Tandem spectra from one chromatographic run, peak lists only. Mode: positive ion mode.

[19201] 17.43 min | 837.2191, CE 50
684.383 100

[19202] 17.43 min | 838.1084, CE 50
97.881 99
110.072 100
125.852 74
269.316 84
298.152 78
315.387 95
751.273 78

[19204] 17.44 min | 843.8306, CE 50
538.220 84
723.872 100
767.451 90

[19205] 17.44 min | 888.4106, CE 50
95.898 36
110.071 100
174.804 40
813.408 35

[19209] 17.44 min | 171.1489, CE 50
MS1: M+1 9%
46.065 89
55.054 38
57.070 27
72.045 100
89.071 63
142.828 29
171.151 58

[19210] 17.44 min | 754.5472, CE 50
245.766 94
521.849 100
550.054 89
567.970 94

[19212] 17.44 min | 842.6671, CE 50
484.295 56
485.279 64
654.356 100
767.440 69

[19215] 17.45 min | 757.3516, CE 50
600.709 63
654.360 100

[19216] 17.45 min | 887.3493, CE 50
95.061 26
110.071 100
164.963 32
174.090 31
202.184 28
295.208 30
464.182 30

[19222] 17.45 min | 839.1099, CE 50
110.071 100
120.081 57
319.653 33
390.056 36

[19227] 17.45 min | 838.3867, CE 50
110.071 100
281.307 73
309.810 90
309.928 67
743.914 91

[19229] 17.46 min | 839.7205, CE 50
107.913 28
110.062 28
110.072 100
129.102 43
387.043 33
425.468 30
441.466 29
473.717 32

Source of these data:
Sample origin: Homo sapiens (uninfected)
Acquired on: Thermo Orbitrap Exploris 240
Time: 8 h
Material: red blood cells
Health: uninfected
Dose: 41 µM
Sample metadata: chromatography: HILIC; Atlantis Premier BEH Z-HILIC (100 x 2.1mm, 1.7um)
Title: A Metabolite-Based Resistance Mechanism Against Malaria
